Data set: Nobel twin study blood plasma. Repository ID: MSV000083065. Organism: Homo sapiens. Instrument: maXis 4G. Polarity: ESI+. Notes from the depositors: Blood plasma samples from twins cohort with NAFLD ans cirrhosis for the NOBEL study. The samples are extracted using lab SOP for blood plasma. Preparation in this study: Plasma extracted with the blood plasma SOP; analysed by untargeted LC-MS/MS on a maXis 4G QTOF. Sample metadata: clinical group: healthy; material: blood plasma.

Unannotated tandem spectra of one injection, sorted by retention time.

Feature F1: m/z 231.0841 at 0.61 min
vs > 70 %: m/z 231.085
s 30–70 %: m/z 127.037,132.101,208.975
m 10–30 %: m/z 84.961,86.098,100.077,100.970,101.055,113.035,125.986,127.078,128.039,140.111,143.086,152.103,154.032,154.089,158.959,161.993,162.967,170.023,173.984,183.017,189.009,207.016,212.936,229.151

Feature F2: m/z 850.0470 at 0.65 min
vs > 70 %: m/z 808.006
m 10–30 %: m/z 203.053,248.920,850.041
w ≤ 10 %: m/z 135.015,167.935,227.919,228.910,241.938,245.939,247.043,247.930,309.081,321.940,325.986,370.007,378.912,384.968,412.867,442.989,447.957,455.014,458.138,491.007,509.780,566.943,589.075,589.978,590.237,597.112,604.958,635.270,668.924,734.655,807.828,809.003

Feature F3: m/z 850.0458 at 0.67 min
vs > 70 %: m/z 807.994
s 30–70 %: m/z 850.042
m 10–30 %: m/z 140.907,185.950,211.087,221.845,227.924,228.916,231.085,237.974,243.930,245.933,258.820,266.930,287.028,304.922,320.923,334.030,402.781,451.950,510.072,513.998,584.812,591.897,622.203,623.891,675.946,676.006,688.819,700.874,715.824,765.954,809.002
w ≤ 10 %: m/z 154.996,479.961,484.698

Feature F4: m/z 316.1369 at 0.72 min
vs > 70 %: m/z 316.135
m 10–30 %: m/z 84.958
w ≤ 10 %: m/z 84.081,118.942,134.964,143.033,153.061,154.087,181.117,186.962,188.072,190.042,197.104,201.071,203.050,207.024,210.994,211.019,211.063,223.063,227.992,232.984,260.058,291.009,309.065,314.298

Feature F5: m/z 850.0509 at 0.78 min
vs > 70 %: m/z 808.001
s 30–70 %: m/z 203.053,808.996,850.054
m 10–30 %: m/z 115.033,155.984,210.051,248.918,249.065,269.931,281.004,305.958,317.945,320.916,324.978,336.945,339.944,357.006,359.947,366.845,389.976,409.974,413.980,453.837,501.210,543.958,550.115,583.992,655.982,675.989,693.980,696.038,807.927,808.385,818.031
w ≤ 10 %: m/z 262.922

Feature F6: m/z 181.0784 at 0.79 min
vs > 70 %: m/z 141.957,159.970
s 30–70 %: m/z 97.969
m 10–30 %: m/z 113.965,123.045,124.048,136.077,151.988,165.056,166.061,174.127
w ≤ 10 %: m/z 83.953,85.962,111.970,118.944,119.050,141.051,141.914,145.929,148.970,162.967,163.942,167.042

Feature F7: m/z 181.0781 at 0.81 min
vs > 70 %: m/z 159.967
s 30–70 %: m/z 141.959,165.053,181.078
m 10–30 %: m/z 97.969,111.966,112.957,113.963,124.050,133.979,135.079,136.074,141.939,153.020,156.140,158.974
w ≤ 10 %: m/z 88.931,90.947,110.013,119.027,131.974,132.079,135.001,144.063,157.971,158.051,159.043,163.062,169.889

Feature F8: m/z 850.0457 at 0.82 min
vs > 70 %: m/z 808.002
m 10–30 %: m/z 227.928,319.932,536.912,809.010,850.038
w ≤ 10 %: m/z 203.051,212.910,216.954,217.905,221.950,227.082,235.980,254.974,287.998,329.266,330.807,340.919,359.932,361.976,382.984,431.957,459.933,517.911,523.941,527.993,563.962,563.987,617.034,644.006,659.088,671.027,700.062,713.014,753.800,807.892

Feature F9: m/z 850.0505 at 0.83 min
vs > 70 %: m/z 808.000
m 10–30 %: m/z 245.941,317.943,383.123,807.937,808.993
w ≤ 10 %: m/z 155.066,185.952,195.089,204.045,214.887,249.058,250.067,253.178,258.962,271.929,312.971,342.945,347.092,409.954,410.897,429.921,447.029,552.159,603.793,609.917,628.592,655.979,675.990,689.047,694.010,700.002,763.740,794.595,808.092,808.936

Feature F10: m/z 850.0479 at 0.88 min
vs > 70 %: m/z 808.009
m 10–30 %: m/z 227.926,247.933,319.939,675.965,809.010,850.047
w ≤ 10 %: m/z 150.976,151.009,175.998,203.051,219.096,230.920,236.956,246.998,249.065,263.196,268.909,269.935,288.879,289.963,294.935,305.951,324.922,369.005,396.443,401.963,411.998,451.938,467.050,469.966,512.973,543.999,584.490,619.318,694.013

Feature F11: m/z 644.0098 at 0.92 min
vs > 70 %: m/z 644.011
m 10–30 %: m/z 169.047,196.864,316.983,365.023,516.823,555.896,583.048
w ≤ 10 %: m/z 188.069,211.049,233.145,248.839,290.847,293.981,350.147,410.813,450.955,454.812,482.170,486.080,519.525,529.950,558.795,598.941,606.874,609.113

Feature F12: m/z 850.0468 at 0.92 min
vs > 70 %: m/z 807.994
s 30–70 %: m/z 809.006
m 10–30 %: m/z 215.966,227.928,236.955,250.980,348.014,372.035,431.951,440.933,495.307,508.090,523.954,533.977,548.235,559.986,573.560,616.094,620.008,635.983,648.988,675.971,694.917,699.352,713.960,808.171,850.051
w ≤ 10 %: m/z 190.952,211.054,320.938,322.929,341.993,396.046,530.019,574.069,803.281

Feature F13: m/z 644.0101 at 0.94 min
vs > 70 %: m/z 644.010
m 10–30 %: m/z 115.031,210.996,221.030,271.885,462.040,508.103
w ≤ 10 %: m/z 118.086,158.020,175.039,183.909,210.947,211.056,219.032,249.058,258.979,259.314,282.944,295.026,306.973,314.994,317.915,320.840,350.923,375.029,407.056,420.097,427.069,467.005,473.018,547.778,551.872,556.315,566.353,584.760,605.744

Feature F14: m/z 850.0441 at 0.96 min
vs > 70 %: m/z 808.002
m 10–30 %: m/z 667.967,694.003
w ≤ 10 %: m/z 153.004,165.940,175.991,188.061,220.979,228.932,234.971,245.941,247.931,267.037,283.950,328.968,329.937,335.017,342.652,350.018,359.897,390.926,410.003,464.019,475.268,484.965,543.946,560.985,611.080,644.038,645.468,675.965,702.670,727.189,756.157,788.762,809.005

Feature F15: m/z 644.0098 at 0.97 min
vs > 70 %: m/z 644.013
m 10–30 %: m/z 210.049
w ≤ 10 %: m/z 158.061,203.052,205.096,227.055,246.973,262.778,269.071,277.007,280.980,282.140,316.978,334.033,341.133,346.026,400.747,419.835,422.048,422.887,423.871,425.046,436.411,437.853,452.489,463.088,466.032,478.954,483.027,502.591,511.074,528.117,534.919,569.918,595.123,612.020

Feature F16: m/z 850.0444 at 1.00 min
vs > 70 %: m/z 807.995
s 30–70 %: m/z 809.000
m 10–30 %: m/z 155.981,175.988,188.055,192.074,203.029,203.051,210.928,227.933,245.944,248.051,314.962,338.030,342.941,342.990,361.013,411.946,433.938,456.885,477.951,507.001,636.011,657.784,672.834,675.972,694.968,696.832,800.981,850.047
w ≤ 10 %: m/z 427.927,608.758,652.380,733.737,791.821,807.909

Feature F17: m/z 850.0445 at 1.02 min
vs > 70 %: m/z 808.003
s 30–70 %: m/z 809.009
m 10–30 %: m/z 400.043,442.792,523.966,611.800,675.972,807.933,850.041
w ≤ 10 %: m/z 139.039,155.988,183.922,203.053,203.080,236.959,243.916,245.937,248.914,256.967,262.947,297.904,389.933,407.056,419.070,420.978,432.945,486.098,525.154,602.063,605.500,606.002,627.973,635.937,640.938,726.840,780.976

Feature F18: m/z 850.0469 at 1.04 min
vs > 70 %: m/z 808.001
m 10–30 %: m/z 583.976,675.992,809.021
w ≤ 10 %: m/z 110.136,153.986,175.039,193.117,208.925,225.112,234.964,248.925,277.012,317.943,318.927,395.082,396.960,399.938,416.007,416.975,434.892,451.453,463.923,469.787,472.956,488.741,524.946,543.965,582.492,591.839,634.093,646.092,655.954,729.236,756.736,807.892

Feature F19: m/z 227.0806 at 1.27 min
vs > 70 %: m/z 120.081,166.084
m 10–30 %: m/z 121.083,142.954,166.059,227.084
w ≤ 10 %: m/z 125.989,137.055,146.987,149.049,149.958,151.956,153.065,165.071,165.994,167.084,168.089,205.036,209.125

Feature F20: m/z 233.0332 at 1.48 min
vs > 70 %: m/z 84.959
s 30–70 %: m/z 125.985,143.998
m 10–30 %: m/z 85.032,100.065,116.964,119.003,134.974,140.978,149.063,162.012,162.970,165.060,180.037,190.138,190.953,193.002,193.976,197.055,207.052,208.984,223.051
w ≤ 10 %: m/z 99.011,100.928,120.899,146.996,161.049,165.899,173.077,200.134,203.877,207.018,208.951,225.033

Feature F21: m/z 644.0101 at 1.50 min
vs > 70 %: m/z 644.011
m 10–30 %: m/z 145.887,212.958,323.029,328.153,337.970,344.664,520.995,522.138,555.981,573.025,600.223
w ≤ 10 %: m/z 249.062,251.093,254.858,261.053,268.980,294.984,369.688,428.887,431.266,458.732,502.691,540.955,583.020,597.971

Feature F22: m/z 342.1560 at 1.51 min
vs > 70 %: m/z 110.071
s 30–70 %: m/z 342.151
m 10–30 %: m/z 97.099,98.113,157.072,167.969,174.981,205.097,211.096,220.974,236.889,266.978,296.156,297.138,301.052,312.150,314.998,322.931,332.222
w ≤ 10 %: m/z 156.083,194.994,251.124,319.073,329.099

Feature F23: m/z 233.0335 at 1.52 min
vs > 70 %: m/z 84.959
s 30–70 %: m/z 125.991,143.996,144.958,233.032
m 10–30 %: m/z 81.072,85.028,86.091,109.101,114.091,122.055,125.029,135.123,141.020,144.991,145.016,145.959,146.956,146.970,149.972,160.951,162.004,162.959,163.016,178.973,180.945,181.003,192.996,197.031,207.016,208.975,211.010,213.926,213.983,215.160,222.004

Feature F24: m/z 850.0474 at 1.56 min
vs > 70 %: m/z 808.000
m 10–30 %: m/z 299.926,644.033,675.983,809.011,850.043
w ≤ 10 %: m/z 165.968,169.957,195.101,203.060,205.966,209.948,212.918,229.923,246.719,291.932,318.920,322.919,328.963,340.914,341.930,388.871,393.404,411.947,432.013,451.943,454.910,461.898,523.939,564.972,580.913,583.942,611.919,669.128,740.041,810.502

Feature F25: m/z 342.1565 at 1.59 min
vs > 70 %: m/z 110.070,342.161
s 30–70 %: m/z 93.046
m 10–30 %: m/z 111.074,111.956,126.928,143.099,154.046,156.076,157.084,210.029,226.966,255.078,263.122,283.101,310.981,313.086,313.208,331.209
w ≤ 10 %: m/z 79.051,190.170,210.967,283.266,295.183,309.053,324.140

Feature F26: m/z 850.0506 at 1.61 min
vs > 70 %: m/z 808.000
m 10–30 %: m/z 563.962,808.999,850.055
w ≤ 10 %: m/z 115.038,164.960,175.031,203.057,221.062,221.957,223.062,227.928,228.910,232.923,245.930,258.994,289.998,298.892,359.945,415.877,425.317,426.974,432.917,487.101,510.585,521.925,535.031,588.970,623.005,675.505,695.505,695.720,696.001,765.994,796.813,809.992

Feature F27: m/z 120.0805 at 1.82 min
vs > 70 %: m/z 120.083
m 10–30 %: m/z 102.058,102.968,103.055,106.034,118.067

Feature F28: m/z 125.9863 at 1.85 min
vs > 70 %: m/z 84.960
w ≤ 10 %: m/z 85.009,85.063,88.021,96.068,98.953,98.989,101.019,102.993

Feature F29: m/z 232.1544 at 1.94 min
vs > 70 %: m/z 232.156
s 30–70 %: m/z 85.027
m 10–30 %: m/z 84.959,125.983,128.897,144.004,146.993,173.084,180.991,223.049
w ≤ 10 %: m/z 84.082,125.022,138.966,141.018,156.066,159.073,164.989,167.064,177.044,178.020,181.041,182.022,186.116,187.032,188.071,190.028,193.041,194.993,195.056,200.097,205.045,207.036,214.995,215.022,225.981,228.979

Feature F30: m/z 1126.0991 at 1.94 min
vs > 70 %: m/z 188.071,205.098
m 10–30 %: m/z 146.060,189.076,203.052,206.105,922.016
w ≤ 10 %: m/z 130.064,144.084,147.062,170.060,187.978,360.932,433.948,517.470,543.070,657.964,677.959,691.906,720.093,721.985,800.103,833.176,889.622,899.393,923.023,924.023,943.999

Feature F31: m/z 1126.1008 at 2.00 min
vs > 70 %: m/z 188.071,205.098
s 30–70 %: m/z 922.018
m 10–30 %: m/z 189.074,206.100
w ≤ 10 %: m/z 118.068,128.049,146.062,203.055,233.912,372.985,435.888,436.043,447.987,498.044,517.911,575.574,584.935,613.161,677.975,702.670,841.565,923.006,943.992,945.001

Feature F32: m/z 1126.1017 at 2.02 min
vs > 70 %: m/z 188.070,205.097
s 30–70 %: m/z 922.016
m 10–30 %: m/z 206.100,943.994
w ≤ 10 %: m/z 121.899,132.079,144.080,146.059,170.063,188.033,189.073,203.055,227.079,249.064,303.919,479.937,600.123,753.095,789.990,847.027,923.002

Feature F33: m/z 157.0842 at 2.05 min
vs > 70 %: m/z 157.086
m 10–30 %: m/z 130.065,132.083
w ≤ 10 %: m/z 89.033,106.989,110.068,111.005,113.119,125.059,128.951,142.052

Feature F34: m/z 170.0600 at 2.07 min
vs > 70 %: m/z 170.059
m 10–30 %: m/z 142.066,147.027
w ≤ 10 %: m/z 84.964,95.049,105.002,109.065,125.056,128.983,140.040,140.945,148.037

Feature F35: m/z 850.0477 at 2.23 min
vs > 70 %: m/z 807.992
s 30–70 %: m/z 809.013
m 10–30 %: m/z 80.948,175.034,229.920,248.916,255.975,259.070,299.097,341.927,386.055,412.815,430.818,437.120,447.005,450.929,543.961,544.588,548.016,549.037,577.024,578.065,581.807,595.981,613.067,621.929,633.071,635.131,647.998,675.073,677.973,679.611,688.855,795.728,843.971,850.052

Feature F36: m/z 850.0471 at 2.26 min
vs > 70 %: m/z 808.003
m 10–30 %: m/z 167.938,245.935,440.078,599.134,808.992
w ≤ 10 %: m/z 205.102,224.134,228.930,234.966,239.994,250.915,267.912,283.131,292.019,304.854,340.923,356.139,365.065,403.011,407.699,447.042,453.476,456.904,457.032,471.021,495.969,543.072,553.570,574.661,590.956,623.273,658.930,676.006,735.650,850.052

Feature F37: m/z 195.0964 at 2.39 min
vs > 70 %: m/z 135.043
s 30–70 %: m/z 110.072,112.062,118.061,172.093
m 10–30 %: m/z 105.034,107.048,117.071,138.054,149.014,151.113,152.022,154.907,157.979,165.973,172.992,176.023

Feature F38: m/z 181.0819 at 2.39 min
vs > 70 %: m/z 105.033
m 10–30 %: m/z 97.968,124.050,159.969
w ≤ 10 %: m/z 77.039,99.001,106.034,111.966,112.956,120.082,123.041,123.081,126.064,130.969,131.974,137.993,140.959,141.957,148.977,156.053,160.057,162.023,166.993,173.026,177.955,179.078

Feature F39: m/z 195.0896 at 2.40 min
vs > 70 %: m/z 195.090
m 10–30 %: m/z 138.065
w ≤ 10 %: m/z 95.088,125.102,129.020,132.014,133.089,134.925,135.046,139.063,141.143,144.962,148.069,149.942,154.941,162.002,165.081,165.138,167.112,169.173,170.940,173.110,177.031,177.098,178.084,179.081,188.951,191.044

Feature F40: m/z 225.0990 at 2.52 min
vs > 70 %: m/z 225.100
m 10–30 %: m/z 141.960,159.972,168.076,171.120,178.157,179.014,210.076
w ≤ 10 %: m/z 97.029,99.041,105.031,124.008,147.043,152.043,152.950,152.995,153.961,154.982,160.976,163.008,163.138,165.938,167.068,174.979,175.944,182.984,186.945,196.094,199.134,204.053,206.085,210.044,215.134
